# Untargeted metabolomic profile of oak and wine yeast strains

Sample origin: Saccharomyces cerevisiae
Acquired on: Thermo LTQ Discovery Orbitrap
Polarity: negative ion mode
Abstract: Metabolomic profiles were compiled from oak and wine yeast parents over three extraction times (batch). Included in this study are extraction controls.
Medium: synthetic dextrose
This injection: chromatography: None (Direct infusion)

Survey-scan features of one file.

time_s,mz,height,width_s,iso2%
11,655.567,3.6e5,4,-
11,655.831,1.8e5,5,-
11,59.014,1.4e5,11,-
11,163.851,8.7e4,5,-
11,321.167,3.3e4,5,-
11,178.963,2.7e4,2,-
11,232.893,2.9e5,8,-
11,655.964,2.6e5,4,-
11,656.017,2.4e5,3,-
11,655.988,2.2e5,2,-
11,326.580,1.8e5,2,-
11,656.061,1.6e5,4,-
11,119.035,1.5e5,15,-
11,224.948,1.3e5,8,-
11,234.878,1.2e5,10,-
11,72.877,1.0e5,3,-
11,656.156,9.6e4,4,-
11,98.965,7.4e4,8,-
11,199.170,6.0e4,9,-
11,143.108,5.8e4,8,-
11,116.072,4.7e4,10,-
11,157.124,4.5e4,4,-
11,72.875,3.9e4,5,-
11,72.890,3.8e4,6,-
11,272.089,3.5e4,4,-
11,312.172,3.2e4,7,-
12,655.712,3.5e5,3,-
12,655.807,3.1e5,7,-
12,655.608,2.5e5,3,-
12,495.042,2.0e5,11,-
12,326.589,2.0e5,4,-
12,163.917,9.8e4,3,-
12,72.862,9.3e4,2,-
12,163.961,9.0e4,3,-
12,163.939,7.9e4,2,-
12,326.601,5.9e4,7,-
12,406.763,5.8e4,8,-
12,216.919,5.6e4,10,-
12,163.979,5.2e4,3,-
12,72.881,4.9e4,3,-
12,72.868,4.6e4,5,-
12,383.114,4.1e4,7,-
12,72.877,3.6e4,5,-
12,72.883,3.6e4,2,-
12,72.874,3.5e4,3,-
12,88.041,3.5e4,6,-
12,310.012,3.4e4,4,-
12,164.029,2.8e4,2,-
12,655.930,2.9e5,4,-
12,655.893,2.6e5,3,-
12,163.975,7.3e4,2,-
12,72.879,6.6e4,2,-
12,656.179,6.2e4,7,-
12,163.927,6.0e4,3,-
12,195.692,5.9e4,9,-
12,163.992,4.9e4,3,-
12,72.907,2.3e4,2,-
12,194.937,6.0e5,6,-
12,655.639,3.8e5,3,-
12,206.937,1.1e5,7,-
12,272.056,7.7e4,5,-
12,280.985,6.7e4,8,-
12,163.958,6.7e4,6,-
12,163.827,5.5e4,5,-
12,254.865,4.8e4,4,-
12,130.087,3.7e4,11,-
13,96.970,5.3e5,12,-
13,655.665,4.0e5,3,-
13,450.902,1.6e5,8,-
13,174.089,1.1e5,14,-
13,163.893,7.7e4,3,-
13,72.846,6.4e4,2,-
13,72.865,5.6e4,6,-
13,655.432,4.9e5,6,-
13,655.685,3.5e5,3,-
13,254.958,1.0e5,7,-
13,293.179,6.1e4,7,-
13,434.928,4.5e4,4,-
13,118.942,2.8e4,4,-
14,277.023,5.9e5,5,-
14,179.056,4.7e5,15,-
14,277.033,4.1e5,7,-
14,113.025,3.8e5,27,-
14,145.062,3.5e5,14,-
14,146.046,3.1e5,6,-
14,359.119,2.6e5,7,-
14,314.979,2.3e5,8,-
14,71.014,2.2e5,17,-
14,134.916,2.0e5,11,-
14,270.839,1.2e5,9,-
14,168.991,1.1e5,8,-
14,163.807,1.1e5,4,-
14,156.991,9.8e4,9,-
14,338.989,9.6e4,7,-
14,232.902,4.3e4,8,-
14,775.463,3.9e4,3,-
14,354.152,3.8e4,3,-
14,319.925,3.5e4,3,-
14,127.052,3.2e4,3,-
14,81.645,2.4e4,5,-
14,655.293,1.6e5,3,-
14,325.125,1.1e5,5,-
14,132.030,7.2e4,6,-
14,397.075,6.2e4,7,-
14,72.786,5.5e4,6,-
14,184.002,5.1e4,9,-
14,131.035,5.0e4,16,-
14,308.795,4.9e4,7,-
14,337.205,2.9e4,3,-
15,655.071,3.9e5,4,-
15,163.764,9.9e4,4,-
15,163.749,9.5e4,3,-
15,72.792,8.3e4,4,-
15,163.753,6.5e4,6,-
15,72.780,6.3e4,4,-
15,72.777,5.7e4,6,-
15,163.697,4.8e4,2,-
15,72.766,4.6e4,4,-
15,118.051,3.4e4,7,-
15,196.556,2.4e4,5,-
15,655.264,3.2e5,3,-
15,163.788,1.4e5,3,-
15,163.744,9.4e4,3,-
15,72.798,8.4e4,2,-
15,163.813,6.9e4,3,-
15,699.719,4.9e4,6,-
16,655.031,3.8e5,2,-
16,654.871,2.1e5,6,-
16,654.654,1.1e5,3,-
16,163.803,1.0e5,9,-
16,72.775,5.8e4,3,-
16,72.803,5.4e4,2,-
16,72.759,4.9e4,3,-
16,72.762,4.5e4,4,-
16,654.974,2.6e5,6,-
16,654.757,2.4e5,2,-
16,163.731,8.5e4,5,-
16,163.702,7.6e4,5,-
16,72.771,6.0e4,10,-
16,72.771,4.9e4,6,-
16,163.717,4.4e4,5,-
16,72.756,4.1e4,2,-
16,532.997,4.0e4,6,-
16,72.763,3.6e4,5,-
17,655.178,3.7e5,5,-
17,655.164,2.8e5,9,-
17,655.770,9.6e4,3,-
17,72.795,6.1e4,10,-
17,72.794,6.0e4,11,-
17,72.782,5.9e4,4,-
17,244.893,4.3e4,7,-
17,655.144,3.8e5,5,-
17,655.357,2.6e5,3,-
17,217.012,8.3e4,8,-
18,655.282,2.4e5,3,-
18,131.083,1.5e5,16,-
18,194.947,7.8e4,10,-
18,326.549,7.4e4,10,-
18,163.891,7.3e4,3,-
18,352.936,7.1e4,7,-
18,72.836,6.0e4,12,-
18,116.960,5.1e4,3,-
18,254.968,3.9e4,4,-
18,134.926,2.7e4,2,-
18,655.534,2.8e5,5,-
18,367.105,2.5e5,12,-
18,163.828,9.4e4,12,-
18,314.989,7.0e4,6,-
18,272.828,6.0e4,10,-
18,232.929,4.7e4,8,-
18,190.882,4.3e4,9,-
18,170.970,3.7e4,3,-
19,654.938,1.8e5,4,-
19,654.719,1.3e5,4,-
19,115.017,1.1e5,11,-
19,654.692,1.1e5,5,-
19,173.104,7.5e4,11,-
19,158.970,7.0e4,6,-
19,654.636,5.8e4,4,-
19,163.723,5.1e4,8,-
19,376.945,4.6e4,11,-
19,655.096,2.8e5,2,-
19,655.309,2.2e5,3,-
19,655.686,1.0e5,4,-
19,366.109,5.9e4,4,-
19,141.090,4.8e4,10,-
19,183.018,3.7e4,5,-
19,73.030,3.0e4,5,-
20,157.064,1.8e5,12,-
20,655.840,1.4e5,2,-
20,326.604,6.8e4,4,-
20,72.849,6.5e4,2,-
20,196.963,6.2e4,9,-
20,72.827,5.3e4,10,-
20,163.886,4.9e4,4,-
20,163.927,3.9e4,4,-
20,145.098,3.3e4,4,-
20,655.379,5.3e5,5,-
20,326.560,1.2e5,4,-
20,163.843,9.7e4,2,-
